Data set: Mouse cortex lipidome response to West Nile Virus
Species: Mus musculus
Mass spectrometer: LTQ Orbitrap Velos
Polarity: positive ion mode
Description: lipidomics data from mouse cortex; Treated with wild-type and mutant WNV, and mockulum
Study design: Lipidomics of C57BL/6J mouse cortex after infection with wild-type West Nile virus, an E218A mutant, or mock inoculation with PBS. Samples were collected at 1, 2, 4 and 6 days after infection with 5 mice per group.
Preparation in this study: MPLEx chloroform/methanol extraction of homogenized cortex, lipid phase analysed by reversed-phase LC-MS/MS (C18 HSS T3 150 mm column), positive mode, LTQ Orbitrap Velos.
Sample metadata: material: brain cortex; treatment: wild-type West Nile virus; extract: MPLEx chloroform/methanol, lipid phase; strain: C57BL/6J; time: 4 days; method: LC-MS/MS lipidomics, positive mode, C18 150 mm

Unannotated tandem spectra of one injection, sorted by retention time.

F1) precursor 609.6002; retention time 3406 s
592.3392 13 | 591.5237 20 | 553.3933 7 | 551.5082 100 | 549.3286 4 | 537.5321 18 | 423.4392 22 | 355.0545 20 | 325.4033 3 | 281.2232 6

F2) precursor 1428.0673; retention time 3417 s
1421.3151 15 | 1410.1511 7 | 1067.8022 7 | 1066.8737 8 | 974.9976 30 | 804.6224 10 | 752.5431 100 | 676.5902 22 | 436.3454 9 | 364.2769 41

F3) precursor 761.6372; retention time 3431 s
445.9424 3 | 421.1446 3 | 391.1885 2 | 327.8641 3 | 235.0322 2 | 221.1767 3 | 218.9026 2 | 185.0759 13 | 184.0726 100 | 172.0195 2

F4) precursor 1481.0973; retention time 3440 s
1042.9904 27 | 779.5351 52 | 778.5985 100 | 777.7305 57 | 703.9692 44 | 702.6118 39 | 637.7137 20 | 392.2813 20 | 390.2849 28 | 386.3583 26

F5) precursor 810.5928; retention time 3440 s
751.5472 100 | 648.6992 9 | 630.6345 13 | 627.5333 20

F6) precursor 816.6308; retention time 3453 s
773.5900 37 | 675.5730 32 | 636.6448 3 | 633.9202 5 | 550.4902 2 | 506.3484 3 | 242.1848 3 | 186.0584 6 | 185.0118 32 | 183.9912 100

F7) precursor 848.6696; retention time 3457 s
843.2587 42 | 792.4640 100 | 575.7737 64 | 494.3430 22

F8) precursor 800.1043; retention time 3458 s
757.5426 100 | 756.6832 21 | 755.5742 2 | 677.6775 10 | 676.5795 3 | 659.5214 18 | 658.5403 4 | 637.6398 2

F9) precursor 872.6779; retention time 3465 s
854.7887 69 | 828.9094 56 | 817.6188 89 | 816.4719 97 | 813.6909 47 | 559.6077 37 | 548.6576 62 | 532.3325 100 | 514.2312 81 | 469.4978 57

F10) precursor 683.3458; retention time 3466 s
400.4464 100 | 399.1971 79 | 381.6577 68 | 353.2191 36 | 341.2719 58 | 328.3839 63 | 297.2148 44 | 247.2386 65 | 210.1513 23 | 175.0791 41

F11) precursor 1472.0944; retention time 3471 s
970.7192 9 | 752.5382 100 | 734.8347 4 | 720.6355 47 | 611.6932 7 | 580.2794 6 | 579.5333 91 | 484.3503 4 | 392.2891 25 | 361.3070 12

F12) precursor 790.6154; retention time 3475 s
747.6031 8 | 649.6561 6 | 605.6737 6 | 525.3950 2 | 186.0612 8 | 184.9827 29 | 184.0206 100

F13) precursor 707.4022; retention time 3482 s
690.3701 61 | 689.5399 7 | 609.5704 2 | 371.0981 2 | 351.3359 100 | 333.3170 25 | 321.9896 34

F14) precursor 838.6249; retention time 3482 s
779.6075 11 | 778.6873 3 | 655.5661 2 | 654.5685 2 | 653.5921 2 | 552.4733 3 | 183.9654 100

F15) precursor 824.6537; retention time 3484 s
646.6466 4 | 644.6333 7 | 282.2778 6 | 278.2831 6 | 266.2817 3 | 264.2675 74 | 252.2674 14 | 186.0773 4 | 185.0765 13 | 184.0727 100

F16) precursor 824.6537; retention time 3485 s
663.3907 5 | 662.6427 35 | 646.6620 7 | 645.3491 3 | 644.6130 100 | 632.5912 7

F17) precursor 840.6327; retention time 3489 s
798.5394 5 | 764.6862 4 | 742.7985 4 | 657.6608 2 | 655.5557 22 | 557.2751 5 | 556.3380 20 | 186.1032 5 | 185.0413 10 | 183.9685 100

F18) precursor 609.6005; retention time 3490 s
609.5944 100 | 591.6187 19 | 577.5593 6 | 553.3775 6 | 551.5391 13 | 355.0871 20 | 325.6778 4 | 310.3875 9 | 267.2551 9 | 265.2587 4

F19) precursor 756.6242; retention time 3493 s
738.6737 20 | 697.5676 19 | 615.5886 100 | 614.5769 15 | 613.5558 7 | 392.2705 7 | 391.2900 10 | 390.2663 6 | 366.2165 4 | 365.2804 5

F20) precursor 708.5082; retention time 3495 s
664.4554 20 | 608.3929 76 | 607.3895 13 | 552.3306 100 | 551.3273 30 | 496.2678 48 | 495.2643 23 | 440.2061 2 | 439.1966 2

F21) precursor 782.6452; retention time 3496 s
599.4977 3 | 577.5176 2 | 264.2575 4 | 263.2555 17 | 262.2520 17 | 251.2551 2 | 250.2522 3 | 184.0727 100 | 146.9815 5 | 124.9994 2

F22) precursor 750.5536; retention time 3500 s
707.5619 6 | 663.5009 3 | 609.5919 44 | 608.6281 100 | 607.6282 34 | 606.6411 24 | 605.6368 2 | 390.3380 4 | 365.2543 2 | 364.2747 3

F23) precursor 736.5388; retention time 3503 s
724.0358 44 | 720.5006 57 | 664.5394 32 | 663.3860 48 | 646.7059 31 | 613.6580 100 | 581.7824 30 | 558.6871 31 | 267.2989 34 | 266.2737 34

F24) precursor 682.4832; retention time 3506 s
664.4632 56 | 604.9216 43 | 583.3756 42 | 517.3275 65 | 397.2728 78 | 371.0382 100 | 277.3369 40 | 267.1333 55 | 243.3078 39 | 171.0689 56

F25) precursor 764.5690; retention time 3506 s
667.4736 5 | 283.2820 6 | 282.2783 10 | 265.2711 61 | 264.2679 100 | 253.2710 6 | 252.2676 11 | 186.0771 4 | 185.0764 5 | 184.0728 14

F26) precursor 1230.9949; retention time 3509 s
1174.6160 100 | 1171.9456 52 | 1171.0497 50 | 1169.1207 61 | 1143.8254 41 | 1107.9132 62 | 1047.9307 38 | 952.7976 60 | 608.5033 62 | 604.4791 64

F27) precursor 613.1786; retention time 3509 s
358.0667 100 | 357.0664 93 | 356.0692 83 | 355.0687 41 | 287.0059 39 | 286.0086 32 | 285.0085 32 | 222.0839 26 | 221.0835 39 | 149.0444 42

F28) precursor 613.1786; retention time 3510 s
596.0021 16 | 580.0828 16 | 374.1892 6 | 373.1557 6 | 358.0684 100 | 357.0695 88 | 356.0912 82 | 355.0769 40 | 283.0341 4 | 282.0923 9

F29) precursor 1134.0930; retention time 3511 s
1115.5272 39 | 1105.2289 100 | 1060.5795 41 | 588.4756 35 | 571.3277 77 | 511.4807 40 | 509.2587 43 | 485.1783 44 | 480.3531 41 | 471.4009 47

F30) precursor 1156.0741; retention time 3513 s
1138.9055 29 | 1138.0822 33 | 1128.7885 30 | 1124.1598 19 | 1007.5233 18 | 738.5015 20 | 590.7162 65 | 589.5599 100 | 588.5975 31 | 424.2251 17
